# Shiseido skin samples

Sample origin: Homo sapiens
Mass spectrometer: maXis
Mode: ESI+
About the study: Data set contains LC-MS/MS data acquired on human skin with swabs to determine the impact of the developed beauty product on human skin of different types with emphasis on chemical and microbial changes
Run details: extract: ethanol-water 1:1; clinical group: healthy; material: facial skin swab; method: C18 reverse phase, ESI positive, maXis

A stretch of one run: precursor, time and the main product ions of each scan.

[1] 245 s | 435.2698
435.271 <100>
433.252 <12>
335.187 <11>
368.109 <7>
291.165 <6>
352.898 <6>
295.165 <6>
323.346 <5>
374.082 <5>
189.094 <5>
268.198 <4>
273.116 <4>
331.082 <4>
327.147 <4>
343.813 <4>
334.871 <4>
267.177 <4>
225.065 <4>
357.192 <4>
133.087 <4>
417.222 <4>
333.175 <4>
198.061 <3>
293.087 <3>
167.075 <3>
97.062 <3>
295.107 <3>
349.132 <3>
191.103 <3>
241.142 <3>
365.183 <3>
389.180 <3>
257.073 <3>
373.212 <3>
313.105 <3>
332.175 <3>

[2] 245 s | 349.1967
349.200 <100>
297.179 <18>
347.224 <18>
306.083 <17>
308.846 <16>
275.166 <14>
231.118 <12>
89.055 <12>
318.107 <11>
173.103 <11>
314.877 <10>
269.919 <10>
319.137 <10>
175.040 <10>
288.927 <10>
129.092 <10>
272.160 <9>
272.885 <9>
300.920 <8>
333.242 <8>
331.118 <7>
249.148 <6>
329.977 <6>
315.116 <5>
191.101 <3>
252.199 <3>
296.194 <3>
339.916 <2>

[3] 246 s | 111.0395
99.531 <100>
108.536 <23>
87.003 <20>
74.988 <20>
90.526 <19>
98.510 <19>
82.573 <11>

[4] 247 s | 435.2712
435.272 <100>
433.258 <10>
133.089 <10>
363.182 <6>
261.131 <6>
192.986 <5>
251.124 <5>
417.262 <5>
173.151 <5>
433.194 <5>
231.124 <4>
121.104 <4>
180.078 <4>
344.116 <4>
227.129 <4>
297.825 <4>
388.244 <4>
375.218 <3>
165.082 <3>
252.079 <3>
377.247 <3>
335.210 <3>
218.129 <3>
197.010 <3>
329.216 <3>
261.108 <3>
399.135 <3>
207.064 <3>
213.094 <3>
378.865 <3>
415.259 <3>
401.226 <2>
318.847 <2>
389.096 <2>
199.098 <2>
350.869 <2>

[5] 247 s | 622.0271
622.031 <100>
477.946 <7>
381.186 <6>
477.985 <6>
578.786 <5>
399.127 <5>
474.129 <5>
557.719 <5>
230.929 <5>
270.149 <5>
332.929 <5>
415.988 <4>
208.937 <4>
223.935 <4>
329.093 <4>
467.671 <4>
394.893 <4>
602.060 <4>
475.992 <4>
149.097 <4>
443.094 <4>
350.143 <4>
400.850 <4>
466.207 <4>
442.105 <4>
619.371 <4>
187.077 <4>
564.279 <4>
379.694 <4>
600.087 <4>
83.048 <4>
309.172 <4>
265.136 <4>
413.981 <4>
530.671 <4>
549.289 <4>

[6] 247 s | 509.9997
507.499 <100>
498.494 <67>
507.295 <39>
508.301 <29>
484.115 <26>
326.715 <24>
312.964 <23>
433.941 <22>
436.131 <21>
302.829 <20>
153.019 <20>
376.275 <20>
328.090 <19>
453.944 <19>
280.072 <18>
240.166 <18>
504.958 <18>
507.221 <18>
133.090 <17>
503.582 <17>
425.947 <17>
444.750 <17>
318.694 <17>
294.903 <16>
249.001 <16>
208.108 <16>
352.959 <16>
217.082 <16>
121.101 <15>
273.111 <15>
341.861 <15>
393.154 <15>
247.940 <15>
504.653 <15>
479.167 <15>
507.957 <15>

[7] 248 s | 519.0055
507.497 <100>
498.501 <34>
519.007 <33>
103.076 <32>
517.270 <29>
517.309 <29>
221.144 <26>
517.011 <26>
415.118 <24>
484.892 <23>
249.107 <22>
480.480 <21>
181.081 <19>
331.180 <19>
517.224 <19>
196.084 <19>
368.871 <19>
453.906 <19>
311.187 <18>
154.998 <18>
341.209 <18>
516.530 <18>
266.191 <17>
321.075 <17>
265.168 <17>
307.171 <17>
386.475 <17>
232.009 <17>
89.063 <17>
501.306 <16>
219.067 <15>
320.876 <15>
247.142 <15>
517.190 <15>
279.154 <15>
335.018 <15>

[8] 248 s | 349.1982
349.197 <100>
331.225 <19>
347.187 <18>
296.093 <15>
251.127 <15>
241.124 <15>
207.130 <14>
264.874 <13>
213.145 <13>
266.962 <13>
147.120 <13>
304.221 <13>
338.893 <12>
149.132 <12>
341.144 <11>
269.184 <10>
163.073 <10>
347.276 <10>
295.194 <9>
190.099 <9>
224.951 <9>
267.119 <9>
142.071 <8>
321.069 <8>
180.146 <7>
323.090 <7>
223.925 <6>
315.794 <4>
176.109 <4>

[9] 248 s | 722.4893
722.484 <100>
694.232 <19>
553.847 <18>
292.883 <17>
310.113 <17>
662.937 <17>
323.153 <16>
337.104 <16>
451.162 <16>
258.101 <16>
494.790 <16>
219.128 <15>
608.204 <15>
491.159 <15>
183.100 <15>
247.132 <14>
279.083 <14>
505.022 <14>
648.719 <14>
123.077 <14>
719.875 <13>
352.148 <13>
147.102 <13>
390.063 <13>
391.209 <12>
718.448 <12>
294.131 <12>
351.215 <12>
720.862 <12>
404.257 <12>
232.144 <12>
251.103 <12>
400.263 <12>
421.946 <11>
365.059 <11>
718.793 <11>

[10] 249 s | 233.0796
233.080 <100>
209.035 <18>
215.066 <13>
101.064 <12>
99.079 <10>
226.970 <9>
187.031 <7>
169.167 <7>
185.046 <5>
167.025 <4>

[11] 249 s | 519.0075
507.505 <100>
507.996 <57>
498.498 <49>
517.315 <35>
347.164 <32>
163.149 <29>
442.494 <28>
349.065 <27>
95.013 <24>
517.222 <23>
91.052 <23>
139.074 <22>
517.280 <22>
511.226 <22>
392.244 <22>
377.464 <21>
183.063 <20>
361.193 <20>
349.143 <20>
103.069 <19>
103.083 <19>
247.002 <19>
125.003 <19>
457.260 <19>
109.068 <19>
133.089 <19>
432.963 <19>
410.733 <18>
433.947 <18>
269.116 <17>
377.882 <17>
352.214 <17>
392.200 <17>
446.233 <17>
87.077 <17>
354.053 <17>

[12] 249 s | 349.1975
349.197 <100>
213.145 <87>
277.220 <53>
333.176 <45>
93.072 <29>
331.229 <29>
245.066 <24>
109.107 <23>
173.152 <21>
151.079 <21>
269.100 <21>
149.138 <21>
175.154 <20>
197.086 <20>
282.162 <20>
195.135 <19>
209.082 <18>
99.079 <17>
147.113 <17>
278.218 <17>
272.061 <17>
81.073 <16>
251.107 <16>
347.186 <16>
189.120 <16>
235.093 <14>
182.993 <14>
296.897 <14>
313.661 <14>
107.084 <14>
295.305 <14>
173.019 <13>
117.069 <13>
312.877 <13>
249.223 <12>
260.208 <12>

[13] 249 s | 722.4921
722.494 <100>
173.135 <34>
475.076 <32>
179.091 <27>
218.099 <26>
113.058 <25>
623.220 <24>
719.404 <24>
557.181 <23>
720.744 <23>
151.037 <23>
365.190 <23>
249.155 <22>
405.190 <21>
189.091 <21>
321.073 <21>
403.233 <21>
562.944 <20>
99.085 <20>
205.127 <19>
565.293 <19>
609.230 <19>
334.851 <19>
494.246 <19>
391.267 <18>
683.343 <18>
103.075 <18>
473.106 <18>
529.123 <18>
704.322 <18>
674.051 <17>
149.106 <17>
353.206 <17>
455.239 <17>
691.401 <17>
84.082 <17>

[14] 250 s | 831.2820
435.203 <100>
498.030 <92>
689.269 <91>
407.144 <89>
633.174 <89>
339.174 <86>
829.253 <86>
353.222 <82>
730.343 <81>
235.132 <80>
423.134 <80>
193.139 <79>
577.232 <76>
490.797 <75>
605.126 <75>
653.270 <75>
371.157 <73>
440.135 <73>
827.490 <73>
307.112 <72>
375.213 <72>
489.927 <72>
391.109 <70>
640.248 <70>
233.078 <69>
363.179 <69>
107.047 <68>
427.137 <68>
785.204 <68>
450.248 <67>
184.073 <66>
517.140 <66>
254.151 <66>
231.100 <65>
753.127 <65>
219.134 <63>

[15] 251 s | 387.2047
369.196 <100>
387.201 <56>
334.865 <53>
370.199 <39>
368.885 <36>
385.223 <34>
348.192 <33>
167.053 <33>
370.895 <33>
139.108 <32>
385.281 <31>
385.173 <31>
385.144 <29>
247.087 <27>
179.101 <27>
351.177 <27>
371.152 <26>
297.191 <25>
307.100 <25>
333.128 <23>
121.101 <23>
309.224 <22>
227.051 <22>
147.006 <22>
191.128 <22>
273.105 <22>
321.071 <21>
369.660 <21>
152.082 <21>
270.223 <21>
211.060 <20>
183.135 <19>
332.859 <18>
367.246 <18>
352.873 <17>
237.164 <17>

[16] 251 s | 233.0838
233.082 <100>
167.032 <24>
207.056 <23>
197.076 <23>
178.906 <17>
207.078 <17>
185.960 <14>

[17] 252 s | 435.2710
435.272 <100>
433.250 <32>
433.285 <13>
227.143 <9>
147.096 <9>
433.187 <9>
103.079 <8>
133.084 <8>
217.081 <8>
354.806 <7>
418.265 <7>
235.150 <6>
259.921 <6>
207.130 <6>
251.096 <6>
217.115 <6>
256.885 <6>
123.113 <6>
418.702 <6>
384.883 <6>
293.194 <5>
303.168 <5>
177.111 <5>
205.117 <5>
141.092 <5>
277.053 <5>
189.044 <5>
421.219 <4>
179.126 <4>
292.089 <4>
132.096 <4>
342.221 <4>
335.210 <4>
228.127 <4>
391.171 <4>
263.094 <4>

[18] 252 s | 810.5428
810.537 <100>
558.107 <26>
103.075 <26>
564.045 <22>
145.120 <20>
554.686 <20>
89.058 <20>
219.140 <20>
354.186 <19>
498.295 <18>
241.079 <17>
525.196 <16>
460.531 <16>
645.096 <16>
101.057 <15>
269.103 <15>
311.110 <15>
393.253 <15>
765.474 <15>
99.042 <15>
147.109 <14>
487.153 <14>
552.164 <14>
517.312 <13>
108.084 <13>
808.272 <13>
325.166 <13>
627.164 <12>
252.024 <12>
277.103 <12>
807.514 <12>
237.074 <12>
435.234 <12>
482.917 <12>
694.901 <12>
177.118 <12>

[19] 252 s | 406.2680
388.890 <100>
368.843 <94>
349.169 <92>
368.881 <88>
182.090 <84>
103.078 <78>
233.087 <78>
404.231 <75>
169.044 <73>
313.775 <69>
386.892 <69>
403.258 <68>
210.102 <65>
274.907 <62>
386.244 <62>
390.366 <62>
251.125 <62>
307.153 <60>
308.902 <60>
209.139 <59>
223.090 <59>
328.910 <58>
117.087 <56>
221.112 <56>
347.198 <56>
335.224 <51>
151.144 <49>
279.123 <49>
319.150 <49>
253.162 <47>
369.204 <47>
192.075 <45>
333.120 <45>
333.198 <42>
342.081 <42>
205.082 <42>

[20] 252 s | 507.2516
507.257 <100>
498.495 <98>
499.001 <69>
245.867 <67>
505.282 <63>
505.320 <61>
498.524 <50>
229.925 <47>
271.090 <47>
433.940 <47>
144.109 <46>
399.358 <46>
241.142 <45>
395.468 <44>
463.252 <44>
131.089 <39>
467.283 <39>
502.513 <39>
325.274 <38>
314.861 <38>
265.100 <37>
482.023 <37>
251.121 <37>
481.320 <37>
497.722 <37>
287.966 <35>
209.078 <35>
390.191 <35>
426.253 <35>
305.144 <34>
321.925 <34>
433.250 <33>
319.998 <32>
365.151 <32>
443.231 <32>
480.481 <32>

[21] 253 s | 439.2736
147.099 <100>
437.252 <99>
103.072 <80>
437.292 <70>
177.112 <63>
151.085 <49>
345.213 <42>
237.165 <38>
175.136 <38>
263.136 <37>
316.256 <36>
400.762 <35>
117.094 <34>
253.151 <34>
133.084 <33>
89.062 <33>
285.186 <33>
396.202 <33>
231.136 <32>
242.055 <32>
267.171 <32>
221.979 <31>
419.218 <31>
91.056 <30>
165.109 <30>
191.135 <30>
104.078 <30>
239.113 <29>
125.105 <29>
406.194 <29>
161.097 <29>
363.208 <29>
377.296 <28>
407.165 <28>
309.116 <27>
171.066 <27>

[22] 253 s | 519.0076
507.498 <100>
498.498 <43>
517.316 <32>
519.011 <31>
393.116 <15>
516.368 <15>
125.098 <14>
335.182 <14>
501.331 <14>
398.125 <14>
169.104 <14>
418.480 <14>
500.247 <13>
264.146 <13>
499.663 <13>
404.493 <13>
451.478 <13>
149.074 <12>
329.054 <12>
502.169 <12>
480.490 <12>
462.140 <11>
501.181 <11>
517.280 <11>
498.600 <11>
397.369 <11>
295.162 <10>
482.474 <10>
231.159 <10>
177.984 <10>
501.357 <10>
508.521 <10>
247.929 <10>
475.228 <10>
500.305 <10>
359.175 <9>

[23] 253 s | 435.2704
435.271 <100>
133.083 <13>
287.819 <9>
103.076 <9>
309.930 <9>
417.265 <9>
203.117 <9>
155.070 <8>
212.164 <8>
382.214 <8>
109.038 <8>
394.299 <8>
338.218 <8>
433.271 <8>
135.110 <7>
433.211 <7>
432.879 <7>
177.139 <6>
93.033 <6>
245.156 <6>
192.124 <6>
205.190 <6>
271.086 <6>
417.144 <6>
205.123 <5>
281.120 <5>
311.199 <5>
380.871 <5>
167.070 <5>
231.100 <5>
294.139 <5>
199.148 <5>
347.217 <5>
379.243 <5>
279.178 <5>
336.189 <5>

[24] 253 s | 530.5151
507.505 <100>
519.006 <85>
390.786 <67>
361.034 <61>
498.483 <57>
441.304 <56>
511.243 <55>
321.123 <52>
488.800 <50>
521.004 <47>
249.119 <46>
275.161 <46>
206.085 <46>
141.084 <44>
200.059 <43>
177.128 <39>
336.105 <39>
508.022 <39>
516.527 <38>
459.795 <38>
89.059 <37>
504.302 <36>
382.238 <34>
513.158 <34>
511.320 <34>
305.131 <33>
392.069 <33>
510.124 <32>
244.910 <30>
495.218 <30>
149.096 <30>
361.089 <29>
347.226 <29>
519.497 <29>
228.074 <28>
499.492 <27>

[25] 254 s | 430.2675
133.083 <100>
103.073 <77>
98.066 <57>
221.119 <55>
283.187 <50>
118.097 <46>
153.097 <45>
250.111 <44>
368.063 <44>
151.076 <44>
307.225 <43>
239.136 <42>
267.942 <42>
161.026 <41>
409.221 <39>
189.112 <38>
313.132 <38>
378.868 <38>
265.166 <37>
280.163 <37>
394.876 <37>
413.253 <37>
117.089 <35>
209.126 <35>
347.060 <35>
375.193 <33>
393.014 <33>
340.848 <31>
371.865 <31>
198.235 <30>
298.277 <30>
413.190 <28>
325.176 <27>
373.208 <26>
355.216 <24>
428.186 <18>

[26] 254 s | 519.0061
507.500 <100>
498.490 <85>
517.310 <46>
507.995 <44>
432.239 <35>
307.153 <31>
510.322 <30>
507.551 <26>
408.441 <25>
229.102 <24>
227.131 <24>
387.156 <23>
499.010 <23>
517.386 <23>
322.124 <22>
516.365 <21>
454.934 <21>
309.180 <20>
369.942 <19>
462.072 <19>
291.154 <19>
392.205 <18>
442.486 <18>
161.118 <18>
335.179 <17>
510.005 <17>
171.055 <17>
510.148 <17>
463.284 <16>
505.309 <16>
509.904 <16>
448.827 <16>
491.682 <16>
229.084 <15>
481.261 <15>
364.228 <15>

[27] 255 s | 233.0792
233.076 <100>
96.087 <33>
109.105 <32>
225.095 <30>
187.934 <27>
227.965 <24>
230.931 <19>
175.142 <18>
190.100 <18>
97.922 <17>
216.784 <15>
187.890 <10>
223.129 <7>
176.041 <6>

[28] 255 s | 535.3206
535.320 <100>
533.300 <72>
419.245 <21>
405.693 <16>
405.065 <16>
319.181 <15>
299.899 <15>
379.205 <15>
403.274 <14>
344.145 <14>
503.910 <14>
245.087 <14>
533.198 <13>
441.802 <13>
420.858 <13>
374.815 <12>
124.048 <12>
334.060 <12>
515.288 <11>
474.667 <11>
515.811 <11>
420.823 <10>
355.049 <10>
359.124 <10>
532.996 <10>
277.075 <10>
437.266 <10>
532.286 <9>
434.778 <9>
347.106 <9>
252.121 <9>
477.262 <9>
469.122 <9>
109.068 <9>
225.074 <9>
323.184 <9>

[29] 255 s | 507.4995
507.501 <100>
498.501 <54>
505.271 <34>
499.154 <31>
164.037 <25>
480.476 <25>
250.081 <25>
251.128 <25>
489.919 <23>
207.060 <22>
501.788 <22>
227.184 <21>
400.262 <20>
189.125 <19>
491.318 <18>
274.967 <18>
188.139 <18>
253.095 <17>
487.270 <17>
123.042 <17>
472.496 <17>
211.130 <17>
241.904 <17>
342.922 <17>
376.239 <16>
413.930 <16>
95.008 <16>
161.089 <16>
391.207 <15>
488.979 <15>
498.218 <15>
233.078 <15>
305.142 <15>
333.389 <15>
499.021 <15>
395.481 <14>

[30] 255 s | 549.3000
549.308 <100>
547.320 <29>
526.500 <25>
336.190 <22>
547.295 <21>
335.181 <20>
292.171 <19>
295.120 <18>
422.204 <17>
309.155 <16>
493.313 <16>
240.109 <14>
288.151 <14>
291.169 <13>
526.995 <13>
251.118 <13>
392.155 <13>
297.235 <13>
382.267 <13>
160.079 <13>
492.183 <12>
146.102 <12>
345.147 <12>
494.930 <12>
112.085 <12>
519.143 <12>
340.137 <11>
452.108 <11>
431.203 <11>
252.976 <11>
505.272 <11>
165.094 <11>
351.209 <11>
259.113 <10>
281.081 <10>
492.367 <10>

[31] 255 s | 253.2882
234.957 <100>
198.922 <43>
233.112 <38>
85.101 <34>
141.113 <24>
236.956 <22>
216.940 <20>
218.936 <17>
230.047 <14>
243.069 <14>
244.182 <12>
243.831 <7>

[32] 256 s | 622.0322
622.033 <100>
540.001 <14>
228.091 <11>
620.372 <11>
619.384 <9>
418.661 <8>
439.171 <8>
384.823 <8>
332.961 <8>
358.669 <8>
182.101 <8>
309.950 <7>
498.366 <7>
81.034 <7>
206.972 <7>
423.181 <7>
619.283 <6>
569.265 <6>
238.156 <6>
350.680 <6>
555.016 <6>
395.965 <6>
369.127 <6>
475.957 <6>
105.077 <5>
620.252 <5>
250.914 <5>
469.321 <5>
226.084 <5>
104.079 <5>
311.250 <5>
159.115 <5>
394.981 <5>
455.987 <5>
589.324 <5>
266.977 <5>

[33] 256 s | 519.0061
507.496 <100>
517.309 <56>
498.485 <54>
461.298 <50>
517.334 <47>
508.005 <46>
338.080 <43>
239.120 <39>
232.937 <39>
426.907 <38>
325.832 <36>
247.942 <35>
145.101 <35>
489.179 <34>
192.111 <34>
498.979 <34>
482.032 <33>
516.277 <33>
123.118 <32>
516.333 <32>
239.949 <31>
501.333 <31>
501.369 <31>
517.281 <31>
244.160 <31>
273.171 <30>
148.099 <30>
485.285 <30>
201.113 <29>
471.800 <29>
501.111 <29>
516.499 <29>
168.982 <29>
418.266 <29>
470.976 <29>
321.970 <29>

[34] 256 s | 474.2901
103.079 <100>
117.091 <62>
209.116 <54>
257.164 <45>
403.155 <43>
313.189 <42>
352.296 <42>
353.290 <42>
173.116 <41>
363.189 <41>
457.262 <40>
248.996 <38>
264.161 <38>
347.011 <38>
202.122 <37>
297.231 <37>
400.163 <36>
85.063 <36>
373.050 <36>
356.167 <34>
261.131 <34>
454.283 <33>
213.047 <32>
155.069 <32>
238.251 <32>
428.300 <32>
436.179 <32>
217.121 <31>
191.104 <31>
433.256 <31>
471.189 <31>
244.127 <30>
121.086 <29>
178.929 <28>
168.104 <28>
221.132 <28>

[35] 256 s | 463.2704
104.081 <100>
291.149 <97>
149.072 <94>
461.260 <92>
210.124 <92>
135.045 <90>
343.131 <89>
430.223 <89>
272.886 <88>
85.041 <86>
117.093 <86>
227.168 <86>
97.026 <84>
457.394 <81>
159.119 <77>
352.777 <77>
153.091 <69>
428.520 <69>
432.488 <69>
460.756 <69>
159.042 <69>
192.009 <66>
194.087 <65>
367.187 <64>
297.164 <64>
260.043 <62>
217.143 <61>
369.223 <59>
441.272 <59>
447.879 <58>
319.137 <58>
385.232 <57>
191.097 <56>
445.251 <55>
403.192 <54>
460.266 <54>

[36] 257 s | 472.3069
103.078 <100>
470.281 <72>
245.069 <46>
470.769 <37>
227.065 <34>
283.171 <31>
191.134 <30>
117.091 <26>
177.111 <26>
229.075 <23>
101.061 <22>
171.107 <21>
379.263 <20>
130.093 <20>
147.099 <19>
340.348 <19>
464.198 <19>
441.795 <18>
146.094 <18>
221.131 <18>
102.061 <17>
281.172 <17>
189.111 <17>
284.010 <16>
330.850 <16>
382.991 <16>
170.031 <16>
314.852 <16>
172.963 <16>
297.190 <16>
253.159 <15>
399.166 <15>
193.082 <15>
167.070 <14>
304.109 <14>
440.338 <14>

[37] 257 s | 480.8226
103.075 <100>
147.100 <91>
233.075 <41>
177.115 <37>
478.322 <32>
266.193 <28>
479.266 <27>
195.152 <26>
265.086 <26>
294.703 <25>
479.309 <25>
270.095 <23>
265.156 <23>
95.047 <22>
282.204 <22>
122.095 <22>
226.132 <21>
445.230 <21>
213.139 <21>
461.203 <21>
223.163 <20>
93.068 <20>
480.818 <19>
137.048 <19>
103.093 <19>
245.121 <19>
367.215 <18>
250.066 <18>
124.044 <18>
203.061 <18>
246.150 <17>
255.099 <16>
423.123 <16>
439.495 <16>
460.274 <16>
336.680 <16>

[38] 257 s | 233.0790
233.078 <100>
217.146 <22>
105.068 <20>
171.065 <18>
135.058 <17>
207.060 <11>
133.060 <11>
181.166 <10>
152.001 <10>
129.139 <4>
198.937 <3>

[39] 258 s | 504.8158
177.116 <100>
503.306 <87>
147.105 <77>
297.189 <71>
235.152 <67>
103.081 <66>
407.220 <52>
216.101 <49>
191.128 <49>
341.227 <49>
247.163 <48>
391.220 <48>
199.181 <47>
169.051 <45>
189.119 <42>
438.384 <42>
173.117 <41>
123.044 <40>
207.100 <40>
247.113 <40>
253.163 <39>
113.057 <39>
366.199 <39>
199.093 <38>
238.104 <38>
329.992 <36>
309.189 <36>
133.091 <35>
291.168 <35>
187.111 <34>

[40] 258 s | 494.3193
147.105 <100>
133.085 <96>
492.277 <83>
103.077 <71>
491.329 <57>
492.787 <56>
473.264 <53>
125.103 <47>
158.093 <47>
147.131 <46>
291.111 <44>
492.326 <44>
259.161 <44>
261.124 <42>
283.178 <42>
304.876 <41>
448.267 <40>
267.037 <40>
475.830 <40>
216.096 <40>
446.863 <38>
117.096 <35>
199.089 <35>
301.105 <35>
211.140 <33>
117.121 <32>
163.116 <32>
113.060 <32>
228.845 <32>
177.113 <31>
298.174 <31>
319.196 <31>
209.074 <30>
463.148 <30>
351.213 <30>
321.112 <29>
